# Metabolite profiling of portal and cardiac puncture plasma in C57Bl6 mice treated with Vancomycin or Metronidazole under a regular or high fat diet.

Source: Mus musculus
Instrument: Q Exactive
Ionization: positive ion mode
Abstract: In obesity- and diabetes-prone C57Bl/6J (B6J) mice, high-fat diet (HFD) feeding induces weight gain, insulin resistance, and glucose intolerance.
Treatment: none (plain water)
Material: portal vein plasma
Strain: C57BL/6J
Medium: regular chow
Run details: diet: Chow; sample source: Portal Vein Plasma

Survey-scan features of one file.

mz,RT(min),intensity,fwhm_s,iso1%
130.086,8.73,1.5e6,4,-
241.998,8.73,5.5e5,4,-
145.169,8.73,3.5e5,51,-
308.071,8.73,3.4e5,4,-
82.537,8.73,3.2e5,2,-
562.841,8.73,2.8e5,5,-
266.015,8.73,2.6e5,4,-
94.045,8.73,1.2e6,5,-
223.987,8.73,2.0e5,4,-
277.120,8.73,1.8e5,3,-
169.045,8.73,2.2e6,8,12
146.029,8.73,3.7e5,6,-
167.031,8.73,2.2e5,3,-
144.101,8.73,2.0e5,3,-
639.836,8.73,1.7e5,2,-
407.236,8.74,4.1e5,3,-
159.956,8.74,1.8e5,2,-
226.103,8.74,1.0e6,4,-
145.049,8.74,8.3e5,4,-
85.028,8.75,9.7e5,4,-
330.146,8.75,2.7e5,3,-
140.999,8.76,3.5e5,48,-
607.368,8.76,3.7e5,6,-
100.111,8.76,2.9e5,13,-
129.065,8.77,6.3e5,4,-
562.339,8.77,3.3e5,8,29
272.206,8.77,2.8e5,4,-
248.147,8.77,2.1e6,4,13
168.048,8.77,2.5e5,4,-
196.153,8.77,2.1e5,8,-
262.163,8.78,1.6e6,3,13
606.867,8.78,8.3e5,8,-
188.034,8.78,3.0e5,5,-
349.015,8.79,5.5e5,5,18
606.365,8.80,1.3e6,9,-
104.106,8.80,7.6e5,2,-
163.132,8.80,7.3e5,105,-
159.076,8.81,2.9e5,4,-
292.200,8.81,1.9e5,3,19
74.098,8.81,1.7e5,2,-
167.012,8.81,1.0e6,2,-
245.074,8.81,2.9e5,8,14
110.008,8.82,7.9e5,5,-
125.985,8.82,1.4e6,2,-
151.096,8.82,4.2e5,32,8
84.959,8.83,3.2e5,2,-
132.138,8.84,2.4e5,4,7
102.127,8.84,1.6e6,2,-
146.123,8.84,2.6e5,3,-
221.168,8.86,3.0e5,3,-
173.077,8.86,2.6e5,9,-
102.127,8.87,1.7e6,7,-
173.091,8.87,1.9e5,4,-
584.854,8.87,2.5e5,5,51
118.064,8.89,2.3e5,4,-
102.033,8.89,5.3e5,5,-
345.197,8.90,1.1e6,3,-
217.080,8.90,1.0e6,4,-
152.946,8.90,5.0e5,14,-
506.302,8.90,3.0e5,3,-
217.103,8.90,2.3e5,27,-
143.996,8.91,2.2e6,8,-
173.200,8.91,3.8e5,11,-
255.942,8.91,3.4e5,9,-
103.038,8.91,3.4e5,2,-
129.978,8.91,2.9e5,2,-
159.956,8.91,2.4e5,4,-
84.959,8.91,1.9e6,5,-
391.281,8.91,2.8e5,2,-
628.879,8.91,9.1e5,8,46
122.546,8.91,5.7e5,5,-
200.067,8.91,4.5e5,5,-
164.118,8.92,1.4e6,5,-
240.179,8.92,3.2e5,2,-
639.830,8.92,2.4e5,4,-
126.989,8.93,4.0e5,11,-
185.097,8.93,2.5e5,5,-
125.020,8.93,2.3e5,1,-
128.070,8.93,2.0e5,3,-
146.080,8.93,1.9e5,2,-
628.377,8.93,1.7e6,8,-
248.147,8.93,1.3e6,6,15
239.147,8.93,2.7e5,43,-
170.957,8.93,2.0e5,2,-
273.953,8.94,2.2e5,5,-
162.106,8.94,2.8e6,2,-
185.022,8.95,1.1e6,10,-
111.038,8.95,7.6e5,8,-
90.525,8.95,2.1e5,3,-
141.065,8.95,9.7e5,6,-
102.033,8.95,4.9e5,1,-
206.044,8.95,1.9e5,8,-
176.127,8.95,6.2e5,7,-
243.181,8.96,8.6e5,3,28
220.933,8.96,1.7e5,8,-
193.973,8.96,4.5e5,11,-
102.033,8.97,4.7e5,4,-
142.026,8.97,2.8e5,10,-
99.531,8.97,1.7e5,6,-
296.968,8.98,1.9e5,5,-
176.164,8.98,9.5e5,4,11
196.153,8.98,2.0e5,7,-
171.005,8.99,2.2e5,12,-
117.138,8.99,1.7e5,8,-
245.074,8.99,2.3e5,8,-
341.288,8.99,5.6e5,4,18
176.010,8.99,4.1e5,3,11
606.867,8.99,2.2e5,7,-
160.036,9.00,8.6e5,3,7
217.103,9.00,1.8e5,6,-
195.122,9.01,6.9e5,458,-
606.365,9.01,3.9e5,8,25
173.077,9.01,3.1e5,7,-
208.038,9.01,9.6e5,9,9
146.979,9.02,2.7e5,10,-
102.127,9.03,1.6e6,2,-
650.390,9.04,1.1e6,8,67
127.122,9.04,7.8e5,4,11
118.082,9.05,1.1e6,1,-
651.393,9.06,2.9e5,8,55
260.158,9.07,2.1e5,2,-
191.174,9.07,1.7e5,2,-
114.091,9.08,2.0e5,3,-
159.954,9.08,1.8e5,2,-
156.041,9.09,1.3e6,9,-
273.119,9.09,7.3e5,4,9
374.223,9.09,3.0e5,1,-
491.301,9.09,3.2e5,2,-
258.142,9.09,2.8e5,2,-
294.211,9.10,5.5e5,4,-
81.017,9.10,2.8e5,12,-
202.037,9.10,2.1e5,3,-
606.364,9.10,2.4e5,2,-
111.039,9.11,3.2e5,5,-
142.026,9.11,2.1e5,6,-
628.878,9.12,2.6e5,10,-
276.201,9.13,2.1e6,4,10
628.377,9.15,3.9e5,10,33
673.405,9.15,3.0e5,8,-
141.113,9.16,2.5e5,4,-
159.123,9.16,1.2e6,5,9
672.403,9.16,9.6e5,7,58
100.075,9.16,2.1e5,66,-
208.038,9.17,5.6e5,11,10
161.139,9.17,1.8e6,1,-
278.217,9.19,5.5e5,4,11
214.084,9.19,1.7e5,3,-
157.169,9.19,6.0e5,4,10
243.181,9.19,2.2e5,4,32
119.089,9.20,1.1e6,2,-
173.077,9.22,3.0e5,9,8
140.105,9.22,5.6e5,1,-
229.117,9.22,3.0e5,6,13
245.074,9.23,2.5e5,141,-
296.043,9.23,1.7e5,8,-
162.111,9.25,2.9e6,16,-
298.081,9.25,9.1e5,5,13
174.134,9.25,3.7e5,4,-
217.153,9.26,2.0e5,4,-
241.029,9.26,1.3e6,5,6
140.606,9.27,7.1e5,3,-
314.055,9.27,2.3e5,4,11
140.603,9.27,1.8e5,3,-
292.196,9.28,2.8e6,5,12
112.086,9.28,2.3e6,3,7
279.202,9.28,5.0e5,4,14
694.415,9.29,6.4e5,8,-
125.985,9.29,2.8e6,5,-
450.210,9.29,1.7e6,3,18
371.210,9.30,2.1e5,3,-
167.012,9.30,2.8e6,17,-
349.228,9.30,1.2e6,3,12
197.100,9.30,1.1e6,4,7
695.418,9.30,2.5e5,8,-
158.091,9.30,2.2e5,5,-
130.097,9.30,3.7e5,5,-
306.211,9.30,2.2e5,4,10
176.115,9.31,8.8e5,5,-
694.917,9.31,4.6e5,8,18
116.070,9.31,3.6e5,16,-
132.101,9.32,1.6e6,5,-
468.956,9.32,2.1e5,8,89
145.104,9.32,2.4e6,4,6
287.140,9.32,6.0e5,4,14
110.071,9.32,3.4e5,2,-
166.083,9.33,3.0e5,5,-
118.064,9.34,2.0e5,53,-
111.038,9.34,4.0e5,1,-
122.546,9.34,3.5e5,1,-
117.138,9.34,1.7e5,172,-
189.133,9.34,3.4e5,5,-
332.226,9.35,2.9e5,4,-
240.027,9.36,2.0e5,6,-
110.071,9.36,7.5e5,2,-
367.123,9.37,5.6e5,4,-
84.959,9.37,4.1e5,2,-
672.905,9.37,2.4e5,8,-
322.152,9.37,1.7e5,5,-
125.985,9.38,2.2e6,6,-
110.071,9.38,7.8e5,2,-
